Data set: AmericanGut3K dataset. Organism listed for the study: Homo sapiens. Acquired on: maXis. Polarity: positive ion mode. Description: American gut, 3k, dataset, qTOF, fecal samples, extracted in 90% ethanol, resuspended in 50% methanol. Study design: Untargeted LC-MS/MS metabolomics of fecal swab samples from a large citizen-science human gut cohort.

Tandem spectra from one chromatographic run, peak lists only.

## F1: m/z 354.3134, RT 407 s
75.0230(30)
77.0018(24)
99.0632(44)
147.0909(46)
238.2120(37)
251.2696(27)
252.2684(24)
260.9853(23)
303.2739(23)
313.2884(61)
314.2620(31)
315.2918(28)
329.8316(27)
331.2604(28)
331.3029(72)
332.3024(28)
354.3159(100)

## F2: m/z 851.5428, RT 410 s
87.0424(9)
156.9796(4)
203.0582(6)
215.1223(4)
229.0664(5)
234.1491(4)
266.1683(5)
333.8384(3)
401.2166(3)
463.2409(3)
612.1837(4)
645.3719(8)
689.4661(3)
691.4191(5)
707.4877(3)
747.0017(4)
771.4124(3)
778.5108(4)
788.2794(4)
805.5338(12)
805.5864(5)
806.5422(9)
806.6071(3)
840.0703(5)
847.5906(15)
848.5720(20)
849.0452(4)
851.5325(100)

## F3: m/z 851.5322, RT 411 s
83.0212(8)
89.0573(6)
155.0632(6)
204.1295(3)
230.1227(3)
276.7187(7)
284.2772(5)
341.2249(6)
354.9511(3)
364.2854(5)
370.1872(4)
379.2589(4)
457.2793(4)
481.1840(4)
527.1157(3)
623.8644(4)
689.4367(3)
691.9755(5)
723.1540(5)
747.3681(3)
747.4705(3)
796.9427(5)
805.4626(4)
805.5123(14)
832.3232(4)
840.5072(3)
847.5784(9)
851.5386(100)

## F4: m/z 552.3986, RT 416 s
117.0895(100)
139.1448(16)
151.1459(21)
157.1058(17)
158.1215(19)
175.1328(16)
178.9486(22)
191.1658(20)
233.0905(23)
233.1730(18)
235.1620(16)
248.8590(16)
308.2267(25)
343.7996(15)
385.2753(16)
487.3303(15)
536.3167(19)

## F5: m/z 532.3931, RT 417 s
114.9216(8)
114.9497(6)
117.0907(100)
166.1275(9)
175.1358(59)
176.1297(8)
204.1528(33)
233.1722(15)
240.1411(9)
246.2173(5)
251.1793(11)
291.2194(5)
366.7697(5)
397.9742(7)
425.3110(9)
444.0539(7)
452.7011(7)
480.7518(6)
485.3633(10)
486.9955(7)
530.2172(10)
530.8468(9)

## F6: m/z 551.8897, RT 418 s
81.0291(30)
99.0761(37)
117.0904(34)
175.1158(34)
176.0945(39)
186.1300(36)
224.0644(39)
224.1700(27)
267.2669(36)
296.7827(40)
371.2209(28)
385.1639(82)
386.8544(25)
510.9630(27)
514.8540(27)
543.3800(100)
548.4816(31)
549.3706(39)
550.2370(49)

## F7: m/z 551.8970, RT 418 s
81.0297(62)
117.0890(92)
177.1029(59)
186.1472(56)
215.1480(82)
233.1762(77)
244.1640(59)
268.0965(49)
273.1889(100)
286.2679(56)
321.2399(59)
349.2589(41)
425.3066(51)
543.8972(77)
547.6279(62)
549.2715(41)

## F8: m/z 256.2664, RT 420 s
80.9444(10)
88.0725(11)
137.9609(9)
143.0181(11)
199.0920(8)
213.8894(14)
240.1498(11)
256.2643(100)

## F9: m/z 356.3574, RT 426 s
77.0021(3)
86.0386(3)
97.1002(9)
98.9710(5)
103.0551(4)
111.1153(4)
114.0882(3)
121.0690(6)
125.1313(3)
127.1115(4)
135.0481(4)
138.1449(4)
139.1092(3)
163.1450(4)
237.1996(4)
310.3018(9)
313.2894(7)
314.2901(5)
321.3174(11)
331.3013(18)
332.3037(3)
333.3032(4)
338.3413(100)
339.3462(14)
344.8322(3)
349.3292(3)
354.3192(19)
354.3836(4)

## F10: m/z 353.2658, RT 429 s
75.0260(8)
83.0838(6)
99.0669(12)
101.0424(6)
103.0581(10)
113.0781(9)
114.0747(9)
127.0936(8)
129.0766(8)
133.0986(8)
137.1283(10)
147.0864(7)
162.9028(8)
198.1825(11)
223.1725(5)
256.9631(10)
271.1708(7)
294.8633(6)
305.2460(12)
310.3130(5)
313.2961(24)
314.2951(9)
331.3047(63)
332.3066(7)
332.8175(6)
347.0325(10)
351.1199(6)
353.2693(100)

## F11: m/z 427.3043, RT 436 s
250.0588(6)
372.8470(7)
381.1989(5)
425.2541(6)
427.3045(100)

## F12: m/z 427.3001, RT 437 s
143.1187(4)
177.1111(4)
324.3275(4)
327.2668(3)
346.7777(3)
350.4200(3)
364.0943(4)
398.2296(4)
427.3006(100)

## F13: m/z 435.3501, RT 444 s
80.9725(17)
98.9820(100)
100.9889(7)
180.0175(7)
199.1725(9)
235.1631(6)
267.1711(6)
303.1252(7)
314.8587(9)
341.8271(9)

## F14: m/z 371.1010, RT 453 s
75.0407(5)
91.0539(15)
131.0677(8)
149.0230(6)
149.0436(10)
150.0407(5)
166.9433(5)
225.0331(4)
252.9582(5)
266.9896(8)
268.0021(10)
268.9889(10)
278.9826(6)
281.0527(10)
283.0354(8)
285.0155(26)
286.0032(8)
299.0562(6)
299.0800(6)
300.0667(4)
302.9791(4)
321.8270(6)
345.8575(6)
351.0306(5)
355.0694(100)
356.0694(27)
357.0649(24)
369.3009(4)

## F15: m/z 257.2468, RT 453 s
97.0842(6)
97.0996(5)
101.0604(8)
103.0696(9)
111.0751(6)
111.1153(5)
151.1492(4)
163.1504(11)
237.2244(9)
240.2672(12)
250.8768(3)
257.2494(100)

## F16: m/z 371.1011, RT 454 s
91.0561(5)
225.0027(3)
248.9865(4)
265.0182(5)
267.0020(17)
268.0006(6)
268.9760(9)
278.9727(4)
280.9760(4)
281.0502(14)
283.0362(6)
285.0107(39)
286.0107(7)
299.0653(16)
330.3301(5)
354.8402(3)
355.0696(100)
355.6644(3)
356.0715(31)
356.8038(3)
357.0651(17)
371.1002(17)

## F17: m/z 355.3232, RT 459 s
95.0111(8)
95.0865(9)
97.0994(7)
101.0390(6)
114.0838(13)
115.0553(19)
117.0662(8)
133.1025(8)
148.0802(6)
149.0623(6)
165.0875(8)
187.1547(11)
284.7867(9)
295.2773(17)
311.9604(12)
313.2629(11)
313.2948(30)
314.2965(7)
326.1783(7)
326.2511(8)
331.3044(100)
331.8017(6)
332.2871(9)
332.3158(11)
333.8145(8)
338.3435(12)
350.3264(10)
353.2234(10)

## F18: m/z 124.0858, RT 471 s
123.0847(9)
123.9601(8)
124.0393(15)
124.0853(100)

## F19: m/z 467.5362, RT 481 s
92.8708(9)
159.1133(14)
243.1131(14)
271.0100(11)
273.0543(15)
283.1580(10)
283.8044(8)
304.0353(13)
385.7431(11)
396.2600(11)
410.1888(9)
421.4835(10)
437.7872(7)
441.3896(9)
456.3848(12)
464.5126(15)
467.5387(100)

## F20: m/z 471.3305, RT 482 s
81.0292(8)
95.0872(12)
117.0880(10)
296.7988(14)
349.1437(9)
408.2330(9)
408.9925(7)
425.4099(10)
427.3077(6)
468.4026(6)
469.2330(6)
469.5517(8)
471.3281(100)

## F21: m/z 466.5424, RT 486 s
89.0564(50)
95.0823(65)
101.0566(58)
151.0378(43)
180.9430(50)
191.1646(75)
194.1219(75)
195.1438(55)
208.0299(43)
211.9553(100)
212.2426(43)
223.1193(60)
283.2598(80)
384.7377(43)

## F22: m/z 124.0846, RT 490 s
123.0896(5)
123.1137(4)
124.0413(11)
124.0865(100)

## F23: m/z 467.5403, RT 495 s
77.0038(13)
89.0565(13)
133.0890(21)
212.9835(15)
300.0913(19)
302.8773(13)
376.0731(11)
380.8517(14)
451.2390(12)
461.7538(13)
467.5359(100)

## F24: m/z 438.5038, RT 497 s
98.9552(4)
98.9816(68)
100.9891(7)
103.0722(6)
116.9910(8)
140.1427(5)
162.9061(5)
170.1961(5)
179.1457(6)
214.2586(5)
231.1683(4)
233.1736(5)
233.1979(4)
234.0264(3)
270.2205(5)
288.0564(5)
310.8164(8)
377.1968(4)
413.2969(4)
420.7403(4)
432.1611(6)
436.2664(5)
436.3646(4)
438.5027(100)

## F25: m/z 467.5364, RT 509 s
152.1048(7)
195.1263(6)
217.0828(7)
243.2889(5)
271.2625(7)
283.1884(5)
287.1693(7)
299.0664(5)
299.7797(5)
300.2675(6)
327.2688(5)
352.8006(5)
374.7303(6)
384.4031(8)
384.7373(8)
431.2315(7)
439.8547(8)
447.3694(6)
449.3448(7)
449.8226(6)
464.3458(6)
464.5151(8)
465.3668(4)
465.5270(4)
467.5388(100)

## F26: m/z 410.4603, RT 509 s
140.0673(59)
141.0333(97)
149.0105(53)
158.1870(88)
171.1332(100)
255.2115(56)
258.2726(47)
264.9358(59)
354.7994(68)
363.7539(56)
408.4150(62)

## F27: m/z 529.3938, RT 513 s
87.0387(10)
99.0780(6)
115.0715(12)
117.0907(100)
118.0951(17)
124.1158(9)
137.1134(15)
146.1160(20)
159.1431(14)
160.1098(11)
164.9112(8)
173.1182(10)
175.1315(88)
190.8999(29)
203.1330(12)
206.1362(9)
221.1503(6)
233.1781(62)
268.1528(7)
283.2652(7)
303.1338(12)
308.1220(6)
309.2205(9)
352.7266(9)
483.3567(7)
500.0480(6)
526.5214(7)
527.4346(12)

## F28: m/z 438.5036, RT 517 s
81.0643(3)
84.0426(3)
87.0422(3)
98.9573(4)
98.9818(60)
118.9945(4)
171.1236(5)
175.1280(3)
180.9994(3)
231.0422(3)
239.1473(4)
257.2469(3)
267.1530(3)
268.1793(5)
291.2306(3)
408.3791(3)
434.4609(2)
436.4780(2)
438.5025(100)

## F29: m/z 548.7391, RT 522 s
108.0829(7)
115.0679(7)
117.0886(100)
118.0945(8)
135.0992(7)
137.1120(7)
146.1059(12)
147.1164(9)
157.1199(17)
175.1345(32)
176.1349(16)
189.1265(7)
191.1228(8)
204.1540(10)
215.1623(6)
233.1783(28)
234.1822(7)
248.9851(7)
282.2856(6)
283.2696(8)
283.2986(8)
295.2780(9)
298.3494(6)
311.2946(6)
428.7847(6)
481.3230(7)
532.4290(9)
546.6862(8)

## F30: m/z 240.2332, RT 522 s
95.0830(66)
109.1002(68)
133.0887(74)
137.9628(47)
181.1992(100)
198.2155(50)
